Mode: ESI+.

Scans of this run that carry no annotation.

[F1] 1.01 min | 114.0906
m_z: [87.0226,90.9475,100.9420,114.0893]
intensity: [3,14,3,100]

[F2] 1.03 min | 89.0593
m_z: [79.0165,89.0587]
intensity: [8,100]

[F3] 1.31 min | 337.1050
m_z: [99.0525,119.0446,120.0809,123.0763,130.0835,136.0692,174.1120,193.0893,196.1390,222.0938,237.0887,245.0795,252.0301,255.0627,263.0884,267.1558,290.0261,291.1537,299.0834,303.6706,304.1903,306.0011,313.0466,317.6726,331.1369,335.1626,335.2155,337.1041]
intensity: [5,7,5,5,4,4,6,4,5,3,5,5,4,6,4,5,5,3,5,6,3,8,5,5,4,11,4,100]

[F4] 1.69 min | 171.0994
m_z: [78.9986,84.9592,84.9742,95.0479,148.0108,148.0863,149.0181,149.9404,150.0157,150.1084,166.0005,171.0997]
intensity: [13,11,8,8,5,15,10,7,16,14,13,100]

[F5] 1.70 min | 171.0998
m_z: [83.0361,88.9519,107.0834,110.0586,114.0642,121.0441,126.0880,149.0039,171.0998]
intensity: [10,6,8,14,7,9,9,6,100]

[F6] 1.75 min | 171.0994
m_z: [86.9861,111.0443,135.0969,154.9721,158.9962,166.9987,171.0992]
intensity: [10,18,8,5,8,8,100]

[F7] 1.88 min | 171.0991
m_z: [78.9917,124.0731,130.0053,131.9340,132.0052,139.0163,148.0174,150.0039,150.0257,155.0808,167.0172,171.0992]
intensity: [9,7,10,7,9,11,7,11,12,14,13,100]

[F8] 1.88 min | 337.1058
m_z: [82.9422,86.0948,146.0794,166.0886,176.0556,210.0542,240.1663,241.1953,245.1398,246.1247,253.1066,256.8859,271.1121,273.1911,278.9652,279.1203,296.0923,305.0859,310.0768,312.0045,317.1019,331.1994,334.1067,335.1512,335.1826,337.1038]
intensity: [6,5,5,7,7,6,6,9,10,4,4,4,8,8,4,9,7,5,6,5,6,3,6,7,16,100]

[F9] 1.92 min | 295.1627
m_z: [85.0255,86.0942,91.0530,103.0664,107.0505,119.0488,132.1080,136.0748,137.0780,164.0698,181.0874,192.9438,193.1304,195.0414,206.0999,237.1788,248.0440,250.1382,261.0906,270.0453,271.1142,277.1084]
intensity: [6,7,10,6,8,10,8,100,19,5,5,4,5,4,7,5,6,6,4,4,4,5]

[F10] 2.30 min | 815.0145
m_z: [121.0059,163.0158,198.9940,218.9702,219.0168,221.0197,236.9788,237.0251,238.9833,240.9848,256.9886,317.0007,318.0184,319.0038,325.9835,326.9829,415.2220,415.9986,416.4954,416.9931,417.4978,417.9904,418.4922,419.0034,420.0077,421.0019,422.0060,423.0001]
intensity: [4,4,3,3,2,16,2,3,8,7,2,2,4,3,4,5,4,14,7,31,7,19,5,100,17,65,10,12]

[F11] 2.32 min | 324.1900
m_z: [98.0610,115.0556,123.0681,136.0750,147.1097,161.1081,162.1107,177.0990,179.1082,184.0334,192.1094,193.1066,199.1303,223.1250,255.1401,259.1392,260.1731,261.0788,276.1683,296.1151,304.1744,306.1341,306.1822,307.1853,310.1253,322.1349,322.1754,324.1929]
intensity: [13,5,6,11,11,18,5,7,7,6,15,11,5,6,6,8,7,7,15,5,5,5,57,17,7,10,21,100]

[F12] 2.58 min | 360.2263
m_z: [86.0956,129.0529,130.0634,131.0689,133.0591,141.0559,146.0644,147.0781,152.0699,156.1060,160.1440,168.0779,184.0793,185.0688,188.0718,191.1343,207.1095,210.1043,214.0426,227.1156,227.1781,232.0925,233.0429,248.0958,273.1682,321.6558,343.1593,360.2262]
intensity: [13,6,9,5,6,6,12,5,11,6,7,7,6,7,13,6,5,7,7,8,10,7,7,5,6,8,6,100]

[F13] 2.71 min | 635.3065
m_z: [164.0720,195.0961,196.0976,197.0918,209.1074,210.1154,211.1223,224.1340,225.1344,237.1376,239.1518,266.1368,269.1286,270.1332,283.1418,284.1528,285.1529,297.1626,303.1394,316.1469,328.1389,343.1642,344.1682,345.1657,468.2529,511.2401,633.3344,635.3060]
intensity: [7,4,3,3,7,5,5,3,4,2,4,2,15,4,3,6,4,3,3,2,2,100,23,3,2,3,6,40]

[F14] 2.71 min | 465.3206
m_z: [110.0697,112.1184,120.0755,121.0683,122.0915,124.0760,125.0955,134.0414,150.0631,156.0774,162.0892,173.0959,212.0916,277.2119,286.1770,303.1950,314.1408,334.2029,343.1688,344.1648,358.1656,364.2043,411.2902,427.2749,429.3007,448.2508,463.1811,465.3183]
intensity: [26,14,15,12,13,14,20,13,15,19,12,24,15,12,13,17,21,12,17,17,13,17,16,12,17,17,13,100]

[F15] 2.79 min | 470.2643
m_z: [110.0699,126.0897,156.0730,157.0867,160.1053,166.0858,169.0761,178.0876,180.1013,197.1068,206.0029,211.1223,212.1312,238.1125,271.1432,272.1482,284.1476,285.1149,285.1545,303.1721,341.1449,344.1731,345.1804,346.1819,467.2854,468.2457,468.3051,470.2595]
intensity: [9,8,14,10,6,10,6,9,13,9,6,17,15,7,11,8,6,7,11,6,7,15,33,8,6,9,26,100]

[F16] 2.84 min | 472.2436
m_z: [108.0395,120.0797,120.0993,121.0875,124.0743,136.0717,136.0997,138.0898,162.0933,168.0679,180.1015,181.1053,193.0967,255.1180,259.0859,287.1575,302.1369,303.1683,304.1736,306.1482,344.1677,346.1269,347.1601,348.1612,349.1614,350.1288,470.3004,472.2418]
intensity: [4,12,2,5,6,3,3,11,5,4,100,11,2,3,2,3,3,28,3,3,3,5,54,7,4,3,2,10]

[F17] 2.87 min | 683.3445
m_z: [133.0907,136.0752,164.0684,197.0807,209.0777,210.0887,252.0992,256.0924,270.1118,272.1241,288.1293,289.1260,301.1348,303.1493,304.1547,315.1487,317.1648,318.1740,362.1606,363.1648,375.1724,429.2402,435.1925,436.1502,436.1959,437.2047,561.2949,683.3422]
intensity: [4,10,10,8,4,5,3,3,7,8,8,5,9,20,15,6,10,4,9,14,18,4,100,4,28,14,4,38]

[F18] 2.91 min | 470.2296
m_z: [85.0660,128.0602,168.0734,180.1050,182.0808,183.0781,187.0983,192.1039,197.0725,197.1017,198.1099,199.1214,213.1035,243.0927,257.1779,266.1133,273.1285,300.1456,307.1049,317.1464,325.1381,327.1262,339.1667,345.1461,346.1460,378.1494,378.1844,470.2293]
intensity: [8,5,9,9,6,6,6,5,5,8,6,6,12,9,5,7,5,7,5,12,9,7,6,100,28,5,5,24]

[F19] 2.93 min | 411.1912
m_z: [107.0501,124.0713,146.0511,172.0747,174.1139,184.0733,189.1334,202.1121,214.1067,215.1192,228.0886,229.0972,242.1104,244.1230,245.1270,246.1252,258.1302,287.1312,288.1318,304.1356,305.1535,306.1489,307.1607,369.2017,383.1884,392.2355,409.1802,409.2047]
intensity: [15,13,14,15,11,15,13,13,19,14,14,22,11,22,81,20,15,57,13,21,100,17,11,11,11,15,16,13]

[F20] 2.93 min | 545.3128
m_z: [157.0904,195.0883,197.1060,209.1019,223.1204,224.1291,225.1390,227.1166,237.1382,238.1443,239.1521,253.1668,271.1441,272.1432,283.1400,296.1500,297.1551,298.1671,404.1878,406.2143,407.2122,419.2140,420.2271,421.2309,422.2508,423.2419,543.3035,545.3147]
intensity: [8,8,10,12,12,12,18,17,17,8,13,9,28,20,12,9,20,51,10,21,14,12,15,27,14,10,19,100]

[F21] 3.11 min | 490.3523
m_z: [80.0533,105.0714,119.0855,120.0967,121.0679,133.1025,135.0778,137.1060,145.1068,149.0988,156.0869,161.1301,165.0675,193.1059,200.1306,235.0741,255.2112,273.2164,325.0618,343.1209,363.9979,383.2855,410.2163,412.3248,413.3237,430.3349,469.2214,473.3406]
intensity: [17,27,17,21,21,30,46,18,21,16,21,31,17,16,18,22,26,25,15,16,15,19,15,36,19,100,16,16]

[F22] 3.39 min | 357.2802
m_z: [79.0511,82.0765,91.0475,93.0644,94.0697,105.0697,107.0842,109.1057,117.0675,121.0985,133.0943,145.0991,147.1151,149.0975,163.1458,164.1473,178.1611,193.0327,195.1410,201.1589,203.1342,207.1364,208.1647,213.1532,215.1758,293.1184,293.2170,342.2474]
intensity: [38,73,34,42,39,100,49,34,41,76,52,44,63,34,44,39,38,39,93,35,38,45,42,37,51,42,41,35]

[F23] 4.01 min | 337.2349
m_z: [81.0704,158.1062,159.0844,173.1287,194.0765,203.0037,203.8403,229.0788,238.2493,243.1931,254.0378,272.2346,293.0808,296.3177,299.1963,300.2031,307.1551,311.0503,323.1599,325.1741,335.2180,337.2334]
intensity: [3,4,3,2,2,3,3,3,2,3,3,3,3,2,2,3,5,3,2,2,10,100]

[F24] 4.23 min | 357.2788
m_z: [93.0583,95.0847,109.1079,113.0968,115.0116,121.0970,129.0583,131.0935,143.1404,157.1029,161.1336,175.1496,177.1597,187.1425,193.0814,199.1444,207.0662,211.1443,221.1555,229.1532,229.1968,243.1693,243.2198,247.1699,248.1805,250.1724,279.0753,357.2806]
intensity: [13,18,13,11,12,22,11,13,14,10,17,17,17,13,11,10,11,15,12,11,13,19,14,22,13,11,11,100]

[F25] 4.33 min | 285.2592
m_z: [81.0711,93.0699,107.0846,109.1002,149.1356,151.1511,155.0680,160.1183,163.1499,165.1521,166.0705,175.0255,185.0465,189.1785,193.1295,197.1525,207.2081,215.1793,218.1324,225.1089,244.0237,257.1506,264.1305,271.0710,274.9080,283.0979,283.2602,285.2601]
intensity: [12,10,11,11,12,22,11,11,14,10,9,14,11,12,14,12,11,22,11,15,10,11,11,19,16,12,15,100]

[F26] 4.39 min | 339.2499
m_z: [81.0284,101.9410,184.0010,227.0672,229.1312,309.1349,311.2401,319.2252,333.0313,337.1041,337.1972,339.2540]
intensity: [9,9,7,9,5,7,8,9,7,19,6,100]

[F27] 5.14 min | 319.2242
m_z: [81.0339,124.0750,152.0180,169.0169,182.1560,219.1380,220.0923,226.1788,257.1053,303.6874,304.1846,317.0950,317.1937,319.2261]
intensity: [6,6,7,7,6,8,8,5,5,8,9,5,7,100]

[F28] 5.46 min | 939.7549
m_z: [321.2094,322.2153,339.2206,340.2219,341.2282,343.2141,345.2397,357.2316,358.2341,359.2388,375.2412,376.2436,639.4875,640.4917,641.4858]
intensity: [19,5,100,20,3,3,14,99,13,2,33,7,61,21,3]

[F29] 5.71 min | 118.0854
m_z: [91.0026,94.9407,104.9359,118.0880]
intensity: [14,13,11,100]

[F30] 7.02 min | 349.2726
m_z: [123.0818,123.1162,125.0602,126.9492,182.9158,184.8883,193.0135,193.1959,227.1359,347.2968,349.2751]
intensity: [10,6,12,5,8,9,5,13,7,5,100]

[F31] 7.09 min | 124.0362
m_z: [107.0482,124.0394]
intensity: [32,100]

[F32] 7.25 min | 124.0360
m_z: [95.0573,97.0072,107.0123,124.0349]
intensity: [22,9,21,100]

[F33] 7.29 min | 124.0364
m_z: [83.0552,124.0337]
intensity: [26,100]

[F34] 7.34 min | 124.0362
m_z: [106.0262,124.0364]
intensity: [11,100]

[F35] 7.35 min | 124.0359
m_z: [88.1067,89.0004,124.0339]
intensity: [37,23,100]

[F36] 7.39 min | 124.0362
m_z: [83.0605,124.0357]
intensity: [20,100]

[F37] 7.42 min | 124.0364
m_z: [106.0703,107.0499,116.9622,124.0362]
intensity: [16,24,10,100]

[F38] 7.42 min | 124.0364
m_z: [83.0634,124.0354]
intensity: [51,100]

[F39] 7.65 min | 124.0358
m_z: [123.0844,124.0176,124.0391,124.0860]
intensity: [7,6,42,100]

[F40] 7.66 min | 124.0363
m_z: [84.0555,124.0364]
intensity: [13,100]

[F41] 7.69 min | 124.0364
m_z: [83.0603,124.0361]
intensity: [16,100]

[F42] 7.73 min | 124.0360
m_z: [83.0633,124.0368]
intensity: [20,100]

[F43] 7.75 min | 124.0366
m_z: [123.0900,124.0360,124.0863]
intensity: [14,59,100]

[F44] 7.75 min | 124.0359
m_z: [80.0477,83.0590,98.0255,124.0346]
intensity: [52,21,63,100]

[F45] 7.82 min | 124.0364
m_z: [83.0557,124.0367]
intensity: [9,100]

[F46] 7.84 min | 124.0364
m_z: [97.0077,124.0351]
intensity: [11,100]

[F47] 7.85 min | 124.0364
m_z: [123.0830,124.0325,124.0858]
intensity: [28,29,100]

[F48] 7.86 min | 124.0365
m_z: [82.0639,124.0380]
intensity: [28,100]

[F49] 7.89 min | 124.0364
m_z: [83.0635,124.0397]
intensity: [47,100]

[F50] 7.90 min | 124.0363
m_z: [117.9624,124.0365]
intensity: [30,100]

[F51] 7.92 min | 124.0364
m_z: [116.9666,124.0357]
intensity: [18,100]
